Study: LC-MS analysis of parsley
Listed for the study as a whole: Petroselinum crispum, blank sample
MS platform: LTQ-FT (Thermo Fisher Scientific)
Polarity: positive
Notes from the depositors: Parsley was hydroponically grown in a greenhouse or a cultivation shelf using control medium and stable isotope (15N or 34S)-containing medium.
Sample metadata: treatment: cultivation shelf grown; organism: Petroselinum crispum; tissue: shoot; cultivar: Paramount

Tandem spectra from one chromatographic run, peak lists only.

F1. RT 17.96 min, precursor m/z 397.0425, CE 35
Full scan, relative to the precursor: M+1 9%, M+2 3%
mz=216.756 int=33
mz=249.009 int=442
mz=261.016 int=409
mz=262.978 int=590
mz=273.005 int=100
mz=277.067 int=24
mz=280.970 int=358
mz=289.026 int=73
mz=291.060 int=40
mz=306.991 int=953
mz=308.843 int=199
mz=332.959 int=31
mz=335.112 int=625
mz=351.103 int=521
mz=353.090 int=76
mz=360.440 int=52
mz=361.131 int=44
mz=379.048 int=1000

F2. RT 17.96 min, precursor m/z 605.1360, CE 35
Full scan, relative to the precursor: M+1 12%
mz=262.922 int=32
mz=395.846 int=20
mz=397.152 int=1000
mz=586.870 int=49
mz=587.651 int=46

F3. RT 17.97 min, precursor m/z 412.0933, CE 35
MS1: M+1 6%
mz=156.859 int=153
mz=159.071 int=153
mz=175.174 int=71
mz=177.170 int=105
mz=213.183 int=176
mz=236.180 int=84
mz=271.163 int=70
mz=281.031 int=91
mz=308.117 int=305
mz=309.155 int=111
mz=319.861 int=88
mz=324.058 int=999
mz=351.991 int=1000
mz=365.702 int=137
mz=367.266 int=79
mz=388.459 int=75
mz=393.427 int=526
mz=394.428 int=303

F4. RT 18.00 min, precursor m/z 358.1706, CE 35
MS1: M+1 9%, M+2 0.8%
mz=102.006 int=49
mz=105.983 int=63
mz=114.959 int=68
mz=141.875 int=28
mz=196.111 int=53
mz=202.122 int=32
mz=209.041 int=80
mz=256.105 int=30
mz=258.730 int=301
mz=295.016 int=1000
mz=330.159 int=24
mz=334.680 int=76

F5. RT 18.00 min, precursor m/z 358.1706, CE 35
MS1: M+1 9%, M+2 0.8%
mz=211.993 int=75
mz=253.904 int=71
mz=259.089 int=135
mz=269.844 int=59
mz=283.232 int=55
mz=294.280 int=75
mz=295.301 int=151
mz=299.887 int=157
mz=302.233 int=55
mz=307.043 int=55
mz=312.061 int=51
mz=312.971 int=51
mz=313.733 int=75
mz=318.330 int=63
mz=324.183 int=202
mz=324.949 int=650
mz=342.689 int=1000
mz=352.028 int=63

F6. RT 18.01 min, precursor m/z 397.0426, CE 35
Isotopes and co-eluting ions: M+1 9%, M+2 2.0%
mz=234.175 int=48
mz=248.964 int=439
mz=261.042 int=372
mz=262.998 int=540
mz=272.926 int=93
mz=278.737 int=37
mz=280.888 int=493
mz=289.117 int=86
mz=291.027 int=30
mz=307.005 int=1000
mz=308.730 int=247
mz=323.189 int=32
mz=332.999 int=57
mz=335.084 int=453
mz=336.982 int=38
mz=351.096 int=422
mz=360.887 int=76
mz=379.010 int=817

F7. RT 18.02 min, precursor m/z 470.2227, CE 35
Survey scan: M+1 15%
mz=276.118 int=71
mz=294.189 int=21
mz=304.172 int=23
mz=334.267 int=27
mz=342.218 int=29
mz=375.204 int=33
mz=378.178 int=228
mz=406.394 int=29
mz=407.287 int=23
mz=424.132 int=1000
mz=452.282 int=23

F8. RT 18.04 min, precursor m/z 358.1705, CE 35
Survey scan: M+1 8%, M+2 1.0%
mz=231.048 int=81
mz=238.972 int=85
mz=264.753 int=69
mz=268.239 int=65
mz=281.873 int=85
mz=294.266 int=110
mz=295.115 int=65
mz=296.372 int=158
mz=297.255 int=73
mz=298.254 int=97
mz=299.230 int=48
mz=299.968 int=170
mz=302.707 int=65
mz=306.802 int=65
mz=324.387 int=226
mz=325.007 int=803
mz=342.747 int=1000
mz=350.839 int=69

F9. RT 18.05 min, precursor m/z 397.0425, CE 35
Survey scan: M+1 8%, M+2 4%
mz=217.067 int=38
mz=246.952 int=41
mz=249.016 int=449
mz=261.056 int=436
mz=263.012 int=478
mz=272.937 int=84
mz=280.951 int=383
mz=290.932 int=29
mz=306.953 int=1000
mz=308.310 int=196
mz=309.121 int=39
mz=315.055 int=27
mz=332.952 int=56
mz=335.059 int=657
mz=351.120 int=512
mz=353.020 int=34
mz=360.848 int=72
mz=379.133 int=825

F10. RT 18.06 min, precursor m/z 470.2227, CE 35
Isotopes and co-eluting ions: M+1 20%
mz=160.877 int=26
mz=238.216 int=26
mz=276.178 int=44
mz=304.132 int=23
mz=335.995 int=40
mz=350.000 int=26
mz=360.149 int=27
mz=365.431 int=34
mz=378.144 int=118
mz=381.795 int=50
mz=424.151 int=1000
mz=452.061 int=36

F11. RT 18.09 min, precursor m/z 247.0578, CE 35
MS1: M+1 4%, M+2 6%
mz=86.054 int=274
mz=129.173 int=56
mz=148.134 int=112
mz=151.082 int=42
mz=158.802 int=37
mz=160.073 int=41
mz=161.159 int=57
mz=171.983 int=37
mz=182.991 int=41
mz=190.205 int=37
mz=200.966 int=532
mz=210.190 int=185
mz=217.219 int=49
mz=226.972 int=83
mz=228.154 int=222
mz=229.134 int=1000
mz=230.130 int=154
mz=231.126 int=98

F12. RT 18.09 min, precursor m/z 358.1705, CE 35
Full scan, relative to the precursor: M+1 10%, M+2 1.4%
mz=162.003 int=88
mz=228.162 int=182
mz=242.128 int=95
mz=270.979 int=167
mz=273.049 int=87
mz=287.029 int=132
mz=288.773 int=80
mz=293.694 int=73
mz=300.034 int=139
mz=314.006 int=469
mz=318.386 int=102
mz=324.994 int=1000
mz=331.076 int=88
mz=343.203 int=446
mz=350.311 int=73

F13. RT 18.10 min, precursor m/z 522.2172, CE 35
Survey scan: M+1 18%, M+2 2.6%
mz=165.039 int=86
mz=182.033 int=1000
mz=229.177 int=27
mz=321.331 int=23
mz=417.386 int=26
mz=432.914 int=27
mz=503.231 int=22
mz=504.405 int=42

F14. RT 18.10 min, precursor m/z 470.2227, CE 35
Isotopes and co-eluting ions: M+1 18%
mz=274.162 int=20
mz=276.006 int=104
mz=307.949 int=22
mz=323.253 int=41
mz=334.264 int=38
mz=336.703 int=24
mz=340.223 int=24
mz=360.282 int=32
mz=377.267 int=22
mz=378.197 int=305
mz=381.363 int=32
mz=424.098 int=1000
mz=438.329 int=27
mz=451.773 int=117

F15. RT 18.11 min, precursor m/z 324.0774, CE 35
mz=144.922 int=25
mz=162.994 int=42
mz=212.125 int=29
mz=220.084 int=25
mz=268.127 int=1000

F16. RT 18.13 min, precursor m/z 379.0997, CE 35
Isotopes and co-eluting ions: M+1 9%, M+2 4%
mz=129.037 int=171
mz=180.969 int=1000
mz=242.963 int=161
mz=255.044 int=219
mz=263.035 int=285
mz=271.231 int=335
mz=276.122 int=278
mz=277.202 int=264
mz=288.695 int=256
mz=291.119 int=142
mz=312.108 int=190
mz=333.100 int=428
mz=335.310 int=152
mz=343.246 int=201
mz=349.025 int=171
mz=361.204 int=563
mz=362.071 int=161
mz=369.333 int=199

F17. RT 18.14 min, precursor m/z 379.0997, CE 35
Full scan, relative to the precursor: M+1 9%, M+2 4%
mz=129.991 int=198
mz=200.923 int=428
mz=219.034 int=484
mz=247.236 int=96
mz=263.180 int=30
mz=273.019 int=28
mz=275.199 int=53
mz=279.078 int=34
mz=291.154 int=85
mz=293.269 int=51
mz=299.269 int=41
mz=316.106 int=39
mz=320.931 int=64
mz=324.055 int=45
mz=334.361 int=66
mz=337.008 int=60
mz=345.273 int=183
mz=362.998 int=1000

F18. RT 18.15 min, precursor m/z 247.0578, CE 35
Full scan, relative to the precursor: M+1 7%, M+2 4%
mz=86.003 int=92
mz=124.121 int=40
mz=172.841 int=106
mz=175.116 int=58
mz=176.921 int=95
mz=187.175 int=75
mz=193.013 int=40
mz=200.058 int=61
mz=201.084 int=395
mz=202.114 int=46
mz=202.964 int=92
mz=204.187 int=40
mz=205.149 int=79
mz=205.983 int=61
mz=219.074 int=110
mz=228.087 int=437
mz=229.059 int=1000
mz=230.230 int=37

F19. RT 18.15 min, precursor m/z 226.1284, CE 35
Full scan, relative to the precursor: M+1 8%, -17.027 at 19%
mz=100.062 int=27
mz=145.021 int=28
mz=154.947 int=25
mz=162.944 int=1000
mz=165.892 int=31
mz=180.038 int=279
mz=184.975 int=72
mz=190.924 int=420
mz=192.891 int=29
mz=198.006 int=29
mz=209.950 int=70
mz=216.887 int=20

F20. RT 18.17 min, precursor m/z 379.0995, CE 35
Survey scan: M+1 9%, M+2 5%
mz=181.047 int=788
mz=231.109 int=118
mz=235.279 int=164
mz=247.246 int=262
mz=255.138 int=108
mz=268.144 int=253
mz=281.002 int=109
mz=302.063 int=118
mz=304.274 int=108
mz=304.900 int=136
mz=306.976 int=135
mz=313.255 int=299
mz=332.172 int=137
mz=333.022 int=217
mz=334.312 int=118
mz=349.115 int=219
mz=350.361 int=219
mz=361.274 int=1000

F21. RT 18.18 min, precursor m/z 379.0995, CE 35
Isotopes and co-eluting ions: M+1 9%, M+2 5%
mz=130.086 int=224
mz=200.968 int=520
mz=219.018 int=269
mz=231.238 int=26
mz=243.989 int=28
mz=251.035 int=38
mz=266.269 int=30
mz=275.124 int=32
mz=281.033 int=28
mz=288.990 int=32
mz=290.894 int=201
mz=319.054 int=162
mz=320.924 int=107
mz=323.025 int=36
mz=324.176 int=46
mz=337.070 int=70
mz=345.128 int=194
mz=363.003 int=1000

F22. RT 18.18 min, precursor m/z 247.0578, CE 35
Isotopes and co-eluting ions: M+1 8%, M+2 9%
mz=85.969 int=178
mz=129.950 int=58
mz=135.149 int=162
mz=147.060 int=104
mz=148.172 int=58
mz=157.153 int=90
mz=164.077 int=45
mz=173.034 int=207
mz=185.995 int=54
mz=187.988 int=67
mz=195.992 int=67
mz=200.977 int=559
mz=202.191 int=75
mz=203.859 int=63
mz=210.091 int=182
mz=228.235 int=979
mz=229.146 int=1000
mz=232.254 int=63

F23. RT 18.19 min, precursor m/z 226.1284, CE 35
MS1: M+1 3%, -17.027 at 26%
mz=162.870 int=91
mz=180.072 int=29
mz=190.853 int=47
mz=208.239 int=225
mz=208.969 int=1000

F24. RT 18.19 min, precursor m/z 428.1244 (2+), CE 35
mz=129.835 int=44
mz=135.905 int=271
mz=162.865 int=83
mz=208.983 int=103
mz=243.379 int=68
mz=273.114 int=53
mz=294.115 int=47
mz=299.135 int=65
mz=324.093 int=1000
mz=339.550 int=47
mz=340.179 int=403
mz=364.768 int=51
mz=382.273 int=135
mz=399.219 int=50
mz=409.430 int=443
mz=410.314 int=154
mz=439.171 int=76
mz=646.670 int=329

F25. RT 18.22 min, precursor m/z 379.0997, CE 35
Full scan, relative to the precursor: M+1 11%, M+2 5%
mz=181.124 int=742
mz=182.218 int=244
mz=195.833 int=208
mz=199.107 int=122
mz=206.763 int=225
mz=261.251 int=211
mz=263.104 int=147
mz=276.038 int=159
mz=288.868 int=590
mz=290.195 int=428
mz=301.096 int=209
mz=312.073 int=343
mz=323.230 int=134
mz=333.349 int=615
mz=334.662 int=532
mz=342.868 int=790
mz=356.054 int=134
mz=361.244 int=1000

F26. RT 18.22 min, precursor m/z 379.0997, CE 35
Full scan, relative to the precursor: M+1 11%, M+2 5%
mz=129.960 int=47
mz=182.813 int=40
mz=200.935 int=329
mz=218.119 int=33
mz=219.005 int=311
mz=251.188 int=135
mz=257.182 int=51
mz=275.151 int=40
mz=291.009 int=73
mz=299.368 int=59
mz=318.976 int=118
mz=320.888 int=111
mz=325.383 int=33
mz=333.779 int=66
mz=335.071 int=85
mz=343.308 int=69
mz=345.074 int=123
mz=362.907 int=1000

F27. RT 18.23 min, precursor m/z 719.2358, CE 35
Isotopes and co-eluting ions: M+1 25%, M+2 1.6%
mz=701.461 int=1000

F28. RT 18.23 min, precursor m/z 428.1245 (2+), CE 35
mz=136.046 int=238
mz=192.141 int=45
mz=252.939 int=57
mz=269.158 int=54
mz=297.311 int=55
mz=299.077 int=155
mz=324.032 int=1000
mz=340.051 int=730
mz=347.989 int=149
mz=365.504 int=37
mz=368.195 int=57
mz=382.483 int=47
mz=391.604 int=42
mz=396.543 int=55
mz=409.385 int=368
mz=410.206 int=106
mz=439.291 int=164
mz=646.636 int=124

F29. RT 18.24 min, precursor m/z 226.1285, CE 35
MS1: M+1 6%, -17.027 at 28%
mz=162.892 int=80
mz=180.013 int=32
mz=190.938 int=36
mz=208.246 int=212
mz=208.957 int=1000

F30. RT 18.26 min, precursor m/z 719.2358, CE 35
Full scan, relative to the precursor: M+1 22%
mz=548.891 int=436
mz=675.879 int=1000
mz=700.887 int=893

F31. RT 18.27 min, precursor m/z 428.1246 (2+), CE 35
mz=135.973 int=279
mz=145.078 int=46
mz=164.891 int=39
mz=242.817 int=85
mz=269.156 int=60
mz=273.268 int=60
mz=287.066 int=43
mz=292.923 int=72
mz=299.102 int=220
mz=311.271 int=96
mz=324.087 int=1000
mz=340.114 int=393
mz=348.291 int=143
mz=381.392 int=50
mz=409.378 int=216
mz=410.069 int=70
mz=439.032 int=194
mz=646.764 int=142

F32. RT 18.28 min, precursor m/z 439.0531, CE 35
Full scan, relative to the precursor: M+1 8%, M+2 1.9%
mz=217.001 int=108
mz=228.994 int=185
mz=263.087 int=134
mz=287.133 int=117
mz=291.097 int=135
mz=303.094 int=141
mz=313.069 int=131
mz=323.042 int=128
mz=331.107 int=109
mz=333.071 int=107
mz=351.031 int=111
mz=359.044 int=426
mz=378.312 int=135
mz=379.122 int=1000
mz=391.123 int=128
mz=392.077 int=113
mz=393.003 int=178
mz=421.023 int=227

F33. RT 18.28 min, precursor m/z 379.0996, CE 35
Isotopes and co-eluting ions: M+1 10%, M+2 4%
mz=217.199 int=71
mz=232.147 int=58
mz=250.967 int=328
mz=276.127 int=175
mz=277.697 int=131
mz=292.295 int=197
mz=305.161 int=71
mz=320.016 int=105
mz=323.329 int=71
mz=333.896 int=169
mz=335.921 int=1000
mz=339.361 int=98
mz=344.211 int=144
mz=352.393 int=98
mz=362.197 int=145

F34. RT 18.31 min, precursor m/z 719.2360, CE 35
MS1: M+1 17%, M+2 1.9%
mz=395.429 int=732
mz=496.766 int=683
mz=585.283 int=945
mz=674.689 int=1000

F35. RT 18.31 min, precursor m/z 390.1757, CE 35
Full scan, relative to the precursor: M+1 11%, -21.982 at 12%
mz=175.104 int=62
mz=182.080 int=1000
mz=189.010 int=62
mz=208.889 int=111
mz=220.252 int=58
mz=228.983 int=58
mz=255.086 int=259
mz=285.285 int=192
mz=286.168 int=813
mz=286.937 int=98
mz=302.139 int=457
mz=303.041 int=80
mz=313.207 int=125
mz=324.091 int=54
mz=343.906 int=62
mz=367.099 int=158
mz=371.360 int=113
mz=374.392 int=71

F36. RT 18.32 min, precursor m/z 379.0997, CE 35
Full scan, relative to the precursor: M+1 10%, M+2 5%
mz=131.036 int=85
mz=231.983 int=137
mz=243.908 int=63
mz=251.006 int=250
mz=267.226 int=78
mz=301.111 int=129
mz=302.062 int=78
mz=313.889 int=85
mz=334.193 int=200
mz=336.018 int=1000
mz=361.186 int=115
mz=362.140 int=65

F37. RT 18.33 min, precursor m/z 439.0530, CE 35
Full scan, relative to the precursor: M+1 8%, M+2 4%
mz=217.024 int=144
mz=228.896 int=112
mz=241.137 int=70
mz=263.129 int=207
mz=291.005 int=119
mz=303.050 int=147
mz=313.107 int=120
mz=323.109 int=139
mz=333.086 int=69
mz=359.049 int=478
mz=375.116 int=72
mz=377.134 int=73
mz=378.092 int=108
mz=379.125 int=1000
mz=391.148 int=86
mz=393.037 int=230
mz=403.094 int=74
mz=421.118 int=212

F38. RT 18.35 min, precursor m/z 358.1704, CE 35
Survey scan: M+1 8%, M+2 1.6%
mz=115.021 int=54
mz=208.848 int=81
mz=258.167 int=31
mz=258.906 int=219
mz=294.856 int=1000
mz=296.328 int=90

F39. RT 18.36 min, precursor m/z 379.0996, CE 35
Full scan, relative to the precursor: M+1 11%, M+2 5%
mz=128.937 int=134
mz=232.054 int=66
mz=243.780 int=61
mz=250.980 int=265
mz=261.175 int=40
mz=290.058 int=102
mz=323.206 int=60
mz=334.142 int=137
mz=336.053 int=1000
mz=339.368 int=50
mz=343.404 int=97
mz=350.146 int=94
mz=361.946 int=359

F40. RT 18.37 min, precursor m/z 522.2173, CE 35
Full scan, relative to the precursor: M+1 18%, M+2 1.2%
mz=164.995 int=53
mz=182.014 int=1000
mz=183.005 int=464
mz=278.855 int=72
mz=314.921 int=63
mz=346.913 int=52
mz=353.262 int=67
mz=392.829 int=42
mz=397.755 int=127
mz=419.383 int=168
mz=424.429 int=67
mz=425.242 int=82
mz=427.662 int=62
mz=431.162 int=77
mz=433.098 int=62
mz=434.387 int=101
mz=456.194 int=125

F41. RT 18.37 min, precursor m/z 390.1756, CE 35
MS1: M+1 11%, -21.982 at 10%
mz=145.091 int=72
mz=162.884 int=52
mz=165.041 int=87
mz=182.089 int=600
mz=214.234 int=52
mz=255.091 int=104
mz=258.103 int=67
mz=286.015 int=1000
mz=300.233 int=52
mz=302.168 int=389
mz=313.047 int=58
mz=322.177 int=67
mz=324.063 int=95
mz=325.734 int=58
mz=331.280 int=46
mz=349.161 int=49
mz=365.388 int=75
mz=372.459 int=129

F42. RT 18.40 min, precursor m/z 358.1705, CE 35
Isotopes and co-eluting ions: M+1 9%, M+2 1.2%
mz=106.083 int=22
mz=195.916 int=20
mz=225.893 int=43
mz=258.727 int=167
mz=276.708 int=21
mz=294.301 int=120
mz=295.017 int=444
mz=339.825 int=233
mz=340.672 int=1000

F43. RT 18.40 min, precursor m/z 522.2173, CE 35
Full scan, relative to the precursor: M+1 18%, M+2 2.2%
mz=165.143 int=125
mz=182.029 int=1000
mz=183.013 int=824
mz=315.058 int=117
mz=348.076 int=56
mz=360.944 int=47
mz=393.286 int=34
mz=419.112 int=490
mz=425.241 int=51
mz=459.306 int=73
mz=468.834 int=69
mz=477.210 int=104
mz=505.711 int=98

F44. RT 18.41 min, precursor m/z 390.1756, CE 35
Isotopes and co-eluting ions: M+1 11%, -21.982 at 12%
mz=144.888 int=83
mz=162.798 int=148
mz=165.144 int=41
mz=182.018 int=713
mz=227.914 int=57
mz=257.137 int=49
mz=263.199 int=57
mz=279.169 int=77
mz=286.125 int=1000
mz=294.170 int=41
mz=300.207 int=49
mz=302.052 int=274
mz=326.313 int=45
mz=333.190 int=53
mz=346.191 int=53
mz=367.075 int=133
mz=371.097 int=77
mz=372.236 int=133

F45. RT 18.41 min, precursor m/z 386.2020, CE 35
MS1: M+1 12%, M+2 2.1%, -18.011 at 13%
mz=120.097 int=168
mz=142.159 int=220
mz=174.897 int=150
mz=294.895 int=202
mz=339.423 int=204
mz=341.225 int=304
mz=344.043 int=167
mz=367.852 int=1000

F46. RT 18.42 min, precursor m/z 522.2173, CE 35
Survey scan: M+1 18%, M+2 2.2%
mz=165.131 int=158
mz=182.093 int=1000
mz=183.065 int=92
mz=273.259 int=26
mz=286.795 int=23
mz=344.391 int=33
mz=352.117 int=42
mz=372.947 int=21
mz=419.311 int=63
mz=420.360 int=91
mz=478.208 int=35
mz=506.316 int=131
mz=507.090 int=30

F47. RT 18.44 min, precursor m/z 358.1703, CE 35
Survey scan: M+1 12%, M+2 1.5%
mz=114.944 int=27
mz=208.865 int=39
mz=258.849 int=181
mz=294.339 int=81
mz=295.048 int=617
mz=339.953 int=364
mz=340.704 int=1000

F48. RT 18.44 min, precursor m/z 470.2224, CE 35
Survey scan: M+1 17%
mz=173.192 int=24
mz=249.122 int=22
mz=256.114 int=26
mz=275.966 int=43
mz=288.172 int=27
mz=293.327 int=31
mz=321.961 int=22
mz=378.162 int=100
mz=395.062 int=24
mz=410.016 int=37
mz=424.112 int=1000
mz=451.530 int=74

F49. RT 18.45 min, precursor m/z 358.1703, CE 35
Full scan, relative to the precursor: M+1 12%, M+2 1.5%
mz=181.790 int=110
mz=198.089 int=197
mz=204.973 int=119
mz=256.062 int=168
mz=265.241 int=95
mz=267.901 int=103
mz=293.296 int=175
mz=299.895 int=87
mz=306.284 int=62
mz=307.097 int=198
mz=313.758 int=173
mz=315.324 int=103
mz=325.094 int=1000
mz=343.144 int=626

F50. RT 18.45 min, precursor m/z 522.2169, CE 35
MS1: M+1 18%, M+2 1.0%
mz=165.052 int=165
mz=166.083 int=232
mz=181.999 int=1000
mz=183.075 int=912
mz=314.889 int=80
mz=342.983 int=81
mz=353.187 int=99
mz=358.958 int=66
mz=370.739 int=41
mz=419.253 int=174
mz=425.047 int=104
mz=435.130 int=79
mz=461.398 int=51
mz=473.913 int=85
mz=477.135 int=100
mz=478.013 int=66
mz=505.118 int=60

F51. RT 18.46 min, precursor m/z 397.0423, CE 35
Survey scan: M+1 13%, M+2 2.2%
mz=249.032 int=380
mz=261.010 int=564
mz=263.034 int=694
mz=272.964 int=114
mz=280.964 int=437
mz=289.089 int=46
mz=290.970 int=51
mz=307.034 int=1000
mz=308.067 int=53
mz=309.069 int=110
mz=314.846 int=39
mz=335.130 int=721
mz=351.072 int=580
mz=353.059 int=77
mz=360.441 int=51
mz=366.097 int=67
mz=367.199 int=128
mz=379.103 int=874

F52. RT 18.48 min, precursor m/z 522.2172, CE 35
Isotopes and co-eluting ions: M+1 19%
mz=165.029 int=194
mz=181.977 int=1000
mz=314.133 int=25

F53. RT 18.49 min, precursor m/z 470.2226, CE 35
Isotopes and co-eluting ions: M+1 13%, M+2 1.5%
mz=190.147 int=41
mz=234.145 int=36
mz=256.238 int=59
mz=271.878 int=33
mz=275.153 int=25
mz=294.076 int=49
mz=322.373 int=25
mz=360.213 int=20
mz=378.171 int=124
mz=424.127 int=1000
mz=438.304 int=39
mz=442.359 int=39

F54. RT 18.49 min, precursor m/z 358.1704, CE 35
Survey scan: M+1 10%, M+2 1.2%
mz=115.991 int=86
mz=198.021 int=102
mz=211.896 int=69
mz=256.128 int=75
mz=258.964 int=69
mz=274.845 int=113
mz=288.927 int=159
mz=294.288 int=437
mz=298.244 int=107
mz=299.965 int=370
mz=302.089 int=102
mz=313.873 int=63
mz=316.217 int=107
mz=324.765 int=1000
mz=329.955 int=80
mz=337.125 int=178
mz=342.242 int=295
mz=342.912 int=971

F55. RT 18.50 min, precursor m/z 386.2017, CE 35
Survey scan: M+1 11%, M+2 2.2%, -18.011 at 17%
mz=134.976 int=349
mz=177.153 int=180
mz=182.189 int=212
mz=237.879 int=133
mz=254.066 int=288
mz=257.063 int=196
mz=281.941 int=660
mz=283.128 int=133
mz=287.017 int=164
mz=294.083 int=211
mz=295.961 int=180
mz=299.955 int=258
mz=324.365 int=646
mz=367.409 int=1000
mz=368.358 int=967
mz=376.317 int=155

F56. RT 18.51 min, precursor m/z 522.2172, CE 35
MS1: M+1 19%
mz=164.986 int=145
mz=182.046 int=1000
mz=353.315 int=53
mz=392.024 int=21
mz=464.895 int=34
mz=477.410 int=34
mz=491.460 int=23

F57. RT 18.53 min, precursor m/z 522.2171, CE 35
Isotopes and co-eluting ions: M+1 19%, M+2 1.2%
mz=164.991 int=156
mz=182.016 int=1000
mz=314.282 int=41

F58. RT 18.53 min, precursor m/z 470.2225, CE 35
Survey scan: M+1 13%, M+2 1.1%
mz=227.765 int=32
mz=294.364 int=121
mz=295.248 int=59
mz=322.333 int=43
mz=378.119 int=197
mz=405.989 int=32
mz=424.058 int=1000
mz=452.247 int=29

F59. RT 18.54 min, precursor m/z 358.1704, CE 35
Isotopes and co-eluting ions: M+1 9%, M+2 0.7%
mz=124.147 int=82
mz=179.964 int=81
mz=256.038 int=127
mz=261.003 int=137
mz=271.276 int=119
mz=272.048 int=272
mz=288.743 int=111
mz=292.127 int=76
mz=294.093 int=198
mz=296.940 int=379
mz=297.782 int=103
mz=306.841 int=198
mz=312.148 int=77
mz=314.263 int=223
mz=316.222 int=178
mz=324.121 int=152
mz=324.921 int=731
mz=342.706 int=1000

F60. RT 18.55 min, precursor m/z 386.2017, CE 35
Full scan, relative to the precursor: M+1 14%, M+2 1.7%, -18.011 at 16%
mz=120.943 int=99
mz=191.084 int=120
mz=203.092 int=151
mz=259.086 int=274
mz=280.119 int=172
mz=280.990 int=224
mz=289.751 int=202
mz=314.385 int=458
mz=323.260 int=110
mz=340.291 int=644
mz=357.398 int=151
mz=368.274 int=1000
mz=369.829 int=109

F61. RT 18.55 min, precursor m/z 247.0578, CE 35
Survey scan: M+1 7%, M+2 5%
mz=86.017 int=151
mz=127.172 int=78
mz=145.043 int=69
mz=148.021 int=51
mz=166.892 int=60
mz=171.199 int=56
mz=177.229 int=60
mz=183.041 int=111
mz=184.960 int=112
mz=188.052 int=73
mz=189.106 int=47
mz=191.078 int=69
mz=194.022 int=82
mz=201.120 int=370
mz=211.091 int=103
mz=225.892 int=65
mz=229.082 int=1000
mz=230.022 int=60

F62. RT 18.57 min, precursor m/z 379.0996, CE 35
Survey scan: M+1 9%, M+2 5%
mz=162.828 int=123
mz=180.995 int=577
mz=182.002 int=161
mz=216.799 int=110
mz=223.076 int=175
mz=231.007 int=213
mz=247.179 int=385
mz=262.957 int=264
mz=276.906 int=610
mz=291.124 int=310
mz=314.855 int=136
mz=319.031 int=175
mz=333.105 int=1000
mz=334.306 int=273
mz=342.171 int=136
mz=349.241 int=188
mz=359.864 int=162
mz=361.082 int=593

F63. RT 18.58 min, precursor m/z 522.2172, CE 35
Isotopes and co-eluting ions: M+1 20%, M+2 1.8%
mz=165.046 int=149
mz=182.070 int=1000
mz=417.671 int=21

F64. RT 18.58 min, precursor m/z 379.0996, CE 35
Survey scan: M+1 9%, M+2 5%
mz=130.026 int=50
mz=165.100 int=41
mz=191.960 int=44
mz=200.986 int=365
mz=218.929 int=339
mz=243.104 int=70
mz=247.263 int=76
mz=251.144 int=94
mz=281.330 int=50
mz=291.059 int=173
mz=293.033 int=41
mz=319.105 int=324
mz=321.088 int=41
mz=337.146 int=60
mz=345.047 int=256
mz=358.136 int=93
mz=362.403 int=63
mz=363.093 int=1000

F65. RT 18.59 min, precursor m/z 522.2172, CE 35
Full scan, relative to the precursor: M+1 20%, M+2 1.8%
mz=165.012 int=77
mz=182.115 int=1000
mz=184.064 int=41
mz=232.106 int=23
mz=343.960 int=31
mz=352.858 int=36
mz=418.752 int=36
mz=419.410 int=86
mz=456.661 int=40
mz=507.411 int=61

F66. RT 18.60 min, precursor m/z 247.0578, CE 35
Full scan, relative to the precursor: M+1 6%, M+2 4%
mz=86.036 int=297
mz=141.136 int=53
mz=154.853 int=73
mz=156.025 int=131
mz=158.951 int=38
mz=173.015 int=72
mz=176.986 int=82
mz=186.056 int=52
mz=199.131 int=112
mz=200.979 int=1000
mz=211.168 int=195
mz=216.043 int=77
mz=218.246 int=52
mz=219.188 int=68
mz=228.249 int=417
mz=229.136 int=757
mz=230.091 int=53

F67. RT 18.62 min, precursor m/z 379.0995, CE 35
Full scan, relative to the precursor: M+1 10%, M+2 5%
mz=180.086 int=185
mz=180.967 int=700
mz=182.953 int=168
mz=214.987 int=561
mz=217.248 int=184
mz=247.243 int=352
mz=272.915 int=169
mz=277.110 int=246
mz=289.151 int=230
mz=291.364 int=201
mz=317.192 int=200
mz=323.217 int=248
mz=333.309 int=479
mz=334.878 int=216
mz=342.827 int=185
mz=350.371 int=261
mz=356.259 int=312
mz=360.790 int=1000

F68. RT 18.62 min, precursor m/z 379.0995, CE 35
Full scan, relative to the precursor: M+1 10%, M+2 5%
mz=120.074 int=73
mz=130.136 int=94
mz=201.016 int=693
mz=219.085 int=679
mz=233.231 int=81
mz=261.941 int=63
mz=265.297 int=86
mz=273.075 int=76
mz=291.102 int=222
mz=300.223 int=110
mz=318.964 int=647
mz=321.110 int=245
mz=334.220 int=100
mz=334.924 int=82
mz=345.122 int=236
mz=352.393 int=145
mz=363.085 int=1000
mz=372.041 int=72

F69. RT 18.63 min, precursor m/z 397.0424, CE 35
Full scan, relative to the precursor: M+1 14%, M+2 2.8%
mz=245.078 int=33
mz=249.017 int=473
mz=261.004 int=422
mz=262.956 int=608
mz=272.992 int=65
mz=281.079 int=396
mz=289.109 int=33
mz=293.137 int=37
mz=306.961 int=1000
mz=309.077 int=126
mz=323.077 int=36
mz=335.067 int=582
mz=351.078 int=469
mz=353.135 int=35
mz=361.201 int=60
mz=366.105 int=45
mz=367.240 int=36
mz=379.021 int=945

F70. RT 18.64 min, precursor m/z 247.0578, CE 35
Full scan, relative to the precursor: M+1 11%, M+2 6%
mz=85.995 int=265
mz=121.141 int=35
mz=162.959 int=79
mz=172.040 int=51
mz=182.915 int=48
mz=187.046 int=83
mz=200.003 int=35
mz=201.105 int=433
mz=203.006 int=136
mz=209.998 int=48
mz=211.029 int=197
mz=222.857 int=72
mz=229.069 int=1000
mz=232.114 int=31
mz=234.870 int=43

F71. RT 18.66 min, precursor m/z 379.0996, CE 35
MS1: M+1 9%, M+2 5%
mz=169.096 int=151
mz=181.141 int=293
mz=213.122 int=182
mz=225.210 int=182
mz=230.772 int=151
mz=239.820 int=230
mz=247.007 int=475
mz=258.887 int=169
mz=261.080 int=370
mz=278.133 int=261
mz=315.341 int=249
mz=319.003 int=362
mz=333.393 int=351
mz=336.872 int=167
mz=351.177 int=215
mz=360.280 int=309
mz=361.181 int=1000

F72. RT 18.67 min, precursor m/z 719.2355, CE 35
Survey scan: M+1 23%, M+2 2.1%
mz=394.759 int=315
mz=527.159 int=448
mz=569.124 int=446
mz=585.320 int=480
mz=651.453 int=1000
mz=709.353 int=513

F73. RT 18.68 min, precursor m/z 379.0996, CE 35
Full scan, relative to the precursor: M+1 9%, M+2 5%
mz=130.113 int=46
mz=200.225 int=59
mz=201.034 int=308
mz=219.015 int=235
mz=247.179 int=41
mz=251.276 int=52
mz=254.174 int=39
mz=261.035 int=38
mz=265.007 int=36
mz=290.081 int=88
mz=291.133 int=162
mz=316.813 int=44
mz=319.121 int=180
mz=321.008 int=50
mz=323.361 int=62
mz=345.222 int=87
mz=356.909 int=62
mz=363.059 int=1000

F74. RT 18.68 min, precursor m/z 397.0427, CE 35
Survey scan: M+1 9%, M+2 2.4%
mz=248.943 int=458
mz=261.003 int=422
mz=263.065 int=602
mz=273.015 int=83
mz=280.948 int=367
mz=289.056 int=86
mz=290.929 int=35
mz=306.987 int=1000
mz=309.094 int=79
mz=314.846 int=34
mz=333.159 int=43
mz=335.048 int=437
mz=351.092 int=437
mz=360.928 int=121
mz=366.149 int=56
mz=367.232 int=65
mz=378.370 int=109
mz=379.026 int=777
